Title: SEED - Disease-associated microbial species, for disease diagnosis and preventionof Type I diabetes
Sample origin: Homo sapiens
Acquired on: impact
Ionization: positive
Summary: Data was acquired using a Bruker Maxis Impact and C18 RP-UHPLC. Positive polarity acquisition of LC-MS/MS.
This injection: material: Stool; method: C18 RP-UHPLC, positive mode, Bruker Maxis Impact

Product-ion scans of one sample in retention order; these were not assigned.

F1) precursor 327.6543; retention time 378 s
50-100%: m/z 163.0769; 149.0614; 119.0506
20-50%: m/z 105.0340
5-20%: m/z 311.1945; 258.0083; 239.9987; 228.9802; 215.9984; 210.9700; 197.9874; 192.9596; 190.9660; 172.9534; 164.0792; 154.9435; 136.9317; 120.0548; 91.0547
0-5%: m/z 246.9902; 150.0635; 109.1010

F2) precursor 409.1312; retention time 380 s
50-100%: m/z 409.1317
20-50%: m/z 405.1660
5-20%: m/z 407.3674; 407.2501; 407.1516; 406.1747; 107.0879
0-5%: m/z 407.3274; 407.1897; 389.1608; 387.1492; 369.1338; 351.1895; 347.2105; 329.2090; 324.2006; 311.2013; 285.1136; 269.0760; 263.0806; 247.0901; 245.0748; 229.0735; 229.0444; 189.1143; 187.0382; 185.1374; 159.1156; 153.0937; 149.1350; 147.1169; 133.1038; 125.1000; 119.0496; 111.0807; 105.0335

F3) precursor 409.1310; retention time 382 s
50-100%: m/z 409.1322
5-20%: m/z 407.2507; 405.1657; 147.1171
0-5%: m/z 407.3408; 407.1526; 406.2685; 406.1742; 387.1608; 370.8868; 365.1671; 351.1389; 323.1861; 263.0814; 259.1247; 247.0875; 233.0760; 227.0588; 189.1296; 187.1493; 165.0937; 163.0763; 161.0660; 159.1179; 157.1037; 153.1308; 153.0891; 149.0634; 143.0871; 133.0989; 127.0769; 107.0857; 105.0336; 95.0876; 91.0548; 81.0718

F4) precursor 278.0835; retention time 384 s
50-100%: m/z 215.0248; 197.0141; 179.0033; 163.0293; 105.0345
20-50%: m/z 181.0402; 160.9932; 149.0612; 145.0176
5-20%: m/z 267.0563; 259.0511; 234.9563; 213.0043; 150.0639; 149.0220; 137.0123; 119.0023; 113.0602; 106.0399; 105.0695; 100.9915; 95.0881; 95.0498; 93.0701; 81.0708; 77.0395
0-5%: m/z 260.2073; 251.0814; 231.0575; 216.0289; 198.0202; 193.0809; 180.0078; 154.9442; 97.9673

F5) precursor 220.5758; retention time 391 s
50-100%: m/z 215.0249; 197.0138; 105.0345
20-50%: m/z 179.0032; 160.9921
5-20%: m/z 216.0296; 95.0488; 77.0397
0-5%: m/z 198.0167; 150.9837

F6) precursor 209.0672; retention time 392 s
50-100%: m/z 197.0140; 105.0349
20-50%: m/z 179.0035; 77.0393
5-20%: m/z 160.9932; 149.0608; 95.0497
0-5%: m/z 184.0059

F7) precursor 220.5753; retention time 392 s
50-100%: m/z 215.0250; 197.0141; 105.0349
20-50%: m/z 179.0033; 160.9914
5-20%: m/z 198.0178; 106.0380; 95.0503; 77.0398
0-5%: m/z 216.0271; 117.0013

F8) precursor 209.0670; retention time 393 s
50-100%: m/z 197.0141; 105.0350
20-50%: m/z 179.0039
5-20%: m/z 160.9926; 149.0611; 95.0511; 77.0395
0-5%: m/z 117.0013

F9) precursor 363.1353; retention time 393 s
50-100%: m/z 163.0772; 105.0344
20-50%: m/z 215.0248
5-20%: m/z 197.0145; 179.0034; 164.0806; 106.0376
0-5%: m/z 160.9921; 95.0501

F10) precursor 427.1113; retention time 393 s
50-100%: m/z 427.1106; 215.0249; 163.0767; 105.0342
20-50%: m/z 197.0143; 179.0034
5-20%: m/z 425.2928; 425.2234; 419.1842; 417.1284; 399.1163; 255.0583; 216.0283; 160.9925; 106.0366
0-5%: m/z 400.1219; 313.1000; 283.0529; 233.0333; 198.0179; 145.1025; 95.0490

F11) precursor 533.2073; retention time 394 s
50-100%: m/z 503.1432; 362.1320; 163.0767; 105.0341
20-50%: m/z 504.1455
5-20%: m/z 531.3663; 521.1545; 505.1472; 399.1163; 363.1351; 359.0829; 215.0246; 197.0136; 164.0797; 106.0374
0-5%: m/z 179.0033

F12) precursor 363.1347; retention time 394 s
50-100%: m/z 105.0343
20-50%: m/z 215.0248; 163.0770
5-20%: m/z 197.0144; 179.0037; 164.0801; 106.0376
0-5%: m/z 160.9927

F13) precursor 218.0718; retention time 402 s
50-100%: m/z 215.0244; 197.0154; 105.0351
20-50%: m/z 179.0034
5-20%: m/z 216.0268; 198.0164; 160.9941; 150.9852; 106.0384; 95.0491; 77.0386; 56.9667
0-5%: m/z 180.0092

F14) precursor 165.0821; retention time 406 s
50-100%: m/z 105.0358
20-50%: m/z 95.0497; 77.0395
5-20%: m/z 106.0386

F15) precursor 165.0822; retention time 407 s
50-100%: m/z 105.0356
20-50%: m/z 95.0497; 77.0393
5-20%: m/z 106.0387

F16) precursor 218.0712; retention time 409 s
50-100%: m/z 215.0246; 197.0132; 179.0024; 105.0342
20-50%: m/z 95.0489
5-20%: m/z 199.0667; 198.0145; 160.9921; 150.9866; 117.0019; 77.0396
0-5%: m/z 216.0273; 106.0371

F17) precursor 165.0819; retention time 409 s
50-100%: m/z 105.0359
20-50%: m/z 95.0495; 77.0392
5-20%: m/z 106.0386

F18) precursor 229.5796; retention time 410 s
50-100%: m/z 215.0243; 197.0133; 105.0345
20-50%: m/z 179.0025
5-20%: m/z 217.0741; 203.0592; 160.9921; 95.0498; 77.0395
0-5%: m/z 227.0969; 216.0281; 117.0014

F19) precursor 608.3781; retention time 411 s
50-100%: m/z 605.4292
20-50%: m/z 606.4340; 133.0870
5-20%: m/z 495.2619; 451.2344; 407.2091; 363.1818; 291.2347; 247.2084; 177.1137; 166.0920; 144.0782; 121.0655; 89.0602
0-5%: m/z 221.1404; 188.1059

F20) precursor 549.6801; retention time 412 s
50-100%: m/z 451.2393; 407.2120; 247.2104; 133.0880; 89.0612
20-50%: m/z 547.3876; 495.2658; 291.2367; 177.1155; 166.0928; 147.0834; 144.0799; 121.0665
5-20%: m/z 546.3798; 452.2441; 363.1854; 221.1427; 165.0943

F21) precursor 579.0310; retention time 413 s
50-100%: m/z 451.2389; 247.2095; 177.1155; 133.0881; 89.0616
20-50%: m/z 495.2659; 407.2107; 291.2383; 166.0935; 144.0798; 121.0667
5-20%: m/z 577.3821; 569.3244; 539.2954; 363.1850; 337.2107; 221.1425; 188.1060; 165.0941; 147.0826

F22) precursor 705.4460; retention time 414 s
50-100%: m/z 705.4444
5-20%: m/z 702.9384; 702.4350; 247.2125; 133.0896
0-5%: m/z 703.9441; 703.4422; 539.2981; 495.2710; 452.2467; 451.2432; 407.2155; 363.1883; 359.3049; 337.2134; 292.2451; 291.2402; 248.2168; 232.1390; 221.1448; 210.1235; 188.1084; 177.1169; 166.0951; 165.0960; 149.0992; 147.0842; 144.0811; 121.0677; 89.0620; 87.0460; 85.1034

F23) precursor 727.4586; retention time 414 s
50-100%: m/z 727.4578
5-20%: m/z 724.9541; 724.4490; 247.2128; 133.0895
0-5%: m/z 725.4589; 539.2986; 496.2762; 495.2704; 452.2477; 451.2436; 408.2186; 407.2158; 363.1877; 292.2437; 291.2405; 248.2164; 232.1390; 221.1450; 210.1232; 188.1088; 177.1170; 166.0948; 165.0960; 149.1001; 147.0843; 144.0809; 131.0734; 121.0678; 89.0621; 87.0462; 85.1033

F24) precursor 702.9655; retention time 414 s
50-100%: m/z 291.2407; 247.2128; 177.1172; 133.0893; 89.0621
20-50%: m/z 495.2705; 451.2433; 407.2163; 166.0950; 144.0807; 121.0677
5-20%: m/z 539.2994; 452.2487; 363.1877; 292.2433; 248.2158; 232.1371; 221.1447; 210.1228; 188.1084; 175.1019; 165.0957; 155.1036; 149.1001; 147.0847; 134.0926; 131.0738; 124.0843; 102.0703; 87.0464; 85.1031

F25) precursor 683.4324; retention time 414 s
50-100%: m/z 683.4308
5-20%: m/z 680.9244; 680.4208; 247.2127; 133.0893
0-5%: m/z 681.9271; 681.4268; 539.2980; 496.2744; 495.2701; 452.2480; 451.2435; 408.2206; 407.2164; 363.1891; 292.2426; 291.2406; 248.2166; 232.1393; 221.1441; 210.1234; 188.1088; 177.1174; 166.0952; 165.0960; 147.0847; 144.0811; 121.0677; 89.0622; 87.0467; 85.1035

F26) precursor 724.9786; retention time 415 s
50-100%: m/z 291.2404; 247.2129; 177.1172; 133.0896; 89.0621
20-50%: m/z 495.2705; 451.2430; 407.2159; 166.0952; 144.0814
5-20%: m/z 722.4951; 721.4941; 539.3001; 452.2471; 423.2115; 363.1888; 292.2438; 273.2296; 248.2167; 232.1386; 221.1451; 210.1241; 188.1089; 175.1011; 165.0955; 149.1002; 147.0848; 134.0932; 131.0738; 124.0838; 121.0676; 102.0705; 87.0463; 85.1036

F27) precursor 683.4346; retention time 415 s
50-100%: m/z 683.4335
5-20%: m/z 680.9261; 680.4238; 247.2139; 133.0899
0-5%: m/z 681.9278; 681.4288; 539.3005; 496.2753; 495.2716; 452.2487; 451.2447; 408.2208; 407.2171; 363.1893; 292.2449; 291.2414; 248.2174; 232.1395; 221.1457; 210.1244; 188.1092; 177.1179; 166.0959; 165.0958; 149.1003; 147.0846; 144.0817; 121.0685; 89.0624; 87.0471; 85.1038

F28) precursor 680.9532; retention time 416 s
50-100%: m/z 291.2416; 247.2140; 177.1177; 133.0900; 89.0625
20-50%: m/z 677.4676; 495.2732; 451.2455; 407.2175; 166.0959; 165.0963; 144.0817; 121.0683
5-20%: m/z 678.4694; 452.2475; 363.1894; 292.2451; 248.2164; 221.1458; 210.1245; 188.1092; 175.1030; 155.1042; 149.1008; 147.0848; 131.0743; 124.0846; 102.0711; 87.0468; 85.1038

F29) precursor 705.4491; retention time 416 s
50-100%: m/z 705.4474
5-20%: m/z 702.9417; 702.4374; 247.2135; 133.0899
0-5%: m/z 703.9470; 703.4448; 539.3001; 496.2748; 495.2724; 452.2473; 451.2448; 407.2179; 363.1913; 359.3053; 292.2459; 291.2414; 248.2171; 232.1390; 221.1454; 210.1243; 188.1094; 177.1182; 166.0959; 165.0964; 149.1004; 147.0849; 144.0818; 121.0685; 89.0625; 87.0466; 85.1042

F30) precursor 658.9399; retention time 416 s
50-100%: m/z 247.2138; 177.1179; 133.0902; 89.0625
20-50%: m/z 495.2731; 451.2457; 407.2179; 291.2417; 263.2451; 166.0959; 144.0816; 121.0686
5-20%: m/z 539.3001; 452.2500; 451.2857; 363.1898; 359.3071; 292.2452; 248.2179; 245.2340; 221.1455; 210.1245; 188.1095; 175.1013; 165.0959; 149.1002; 147.0853; 124.0853; 87.0469; 85.1039

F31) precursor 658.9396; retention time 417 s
50-100%: m/z 291.2413; 247.2131; 177.1180; 133.0897; 89.0623
20-50%: m/z 495.2726; 451.2453; 407.2177; 166.0959; 165.0967; 147.0851; 144.0817; 121.0680
5-20%: m/z 657.3885; 539.2996; 451.2839; 408.2210; 363.1897; 292.2431; 248.2169; 221.1462; 210.1240; 209.1231; 188.1095; 149.1006; 124.0849; 87.0466; 85.1034

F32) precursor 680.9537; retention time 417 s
50-100%: m/z 291.2416; 247.2141; 177.1178; 133.0898; 89.0624
20-50%: m/z 678.4706; 677.4662; 495.2725; 451.2448; 407.2173; 166.0964; 144.0813; 121.0681
5-20%: m/z 539.3006; 452.2500; 408.2206; 365.1483; 363.1896; 292.2447; 248.2164; 221.1458; 210.1237; 188.1095; 175.1021; 165.0965; 149.1004; 147.0848; 135.0844; 131.0741; 87.0469; 85.1034

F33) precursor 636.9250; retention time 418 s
50-100%: m/z 291.2410; 247.2138; 177.1181; 133.0899; 89.0624
20-50%: m/z 634.4443; 633.4391; 495.2719; 451.2454; 407.2178; 188.1092; 166.0957; 165.0960; 147.0850; 144.0816; 121.0682
5-20%: m/z 363.1901; 292.2445; 248.2179; 221.1452; 210.1239; 149.1004; 85.1039

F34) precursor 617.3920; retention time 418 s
50-100%: m/z 617.3913
5-20%: m/z 614.8843; 614.3822; 133.0899
0-5%: m/z 615.8876; 615.3857; 540.0237; 539.2998; 495.2736; 452.2485; 451.2450; 407.2174; 363.1891; 319.2342; 291.2416; 248.2174; 247.2137; 221.1464; 188.1090; 177.1180; 166.0955; 165.0965; 149.1007; 147.0849; 144.0818; 121.0684; 89.0625; 85.1034

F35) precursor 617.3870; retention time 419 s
50-100%: m/z 617.3867
5-20%: m/z 614.8795; 614.3773
0-5%: m/z 615.8816; 615.3820; 614.7153; 540.0203; 539.2985; 495.2692; 452.2455; 451.2415; 407.2151; 363.1879; 319.2326; 291.2393; 248.2156; 247.2120; 221.1449; 210.1238; 188.1082; 177.1165; 166.0944; 165.0956; 147.0840; 144.0808; 133.0893; 121.0674; 89.0618; 85.1030

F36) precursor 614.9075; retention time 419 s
50-100%: m/z 247.2121; 177.1168; 133.0888; 89.0616
20-50%: m/z 495.2699; 451.2421; 407.2147; 319.2326; 291.2393; 166.0945; 165.0952; 147.0845; 144.0804; 121.0674
5-20%: m/z 613.3626; 539.2955; 363.1877; 292.2435; 248.2154; 221.1438; 210.1237; 188.1083; 149.0997; 135.0840; 85.1034

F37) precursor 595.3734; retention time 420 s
50-100%: m/z 595.3728
5-20%: m/z 592.8649; 592.3638; 133.0892
0-5%: m/z 593.8690; 593.3669; 539.2963; 495.2684; 452.2420; 451.2420; 407.2137; 363.1877; 291.2387; 248.2148; 247.2117; 221.1447; 210.1223; 188.1080; 177.1167; 166.0944; 165.0946; 149.0991; 147.0836; 144.0801; 121.0676; 89.0618; 85.1032

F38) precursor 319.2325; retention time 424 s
50-100%: m/z 319.2325
5-20%: m/z 317.7117; 317.2095; 271.1313; 251.0865; 227.1027; 225.0702; 215.0298; 207.0582; 183.1429; 150.0650; 149.0616; 105.0716; 93.0705; 83.0900; 81.0754

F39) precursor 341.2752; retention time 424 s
50-100%: m/z 341.2752
5-20%: m/z 163.0791; 105.0355
0-5%: m/z 339.7278; 339.2242; 335.1979; 321.2180; 277.1043; 264.2796; 251.0858; 233.0778; 215.0325; 207.0615; 183.1432; 164.0804; 163.0310; 161.0671; 159.1222; 145.1029; 135.1200; 131.0859; 109.1037; 106.0391; 95.0861; 83.0863

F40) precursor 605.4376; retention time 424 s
50-100%: m/z 605.4391
0-5%: m/z 603.3841; 603.2285; 602.8762; 602.3787; 602.2231; 371.2213; 365.1461; 353.2062; 319.2338; 247.2114; 177.1166; 166.0937; 133.0887; 89.0614
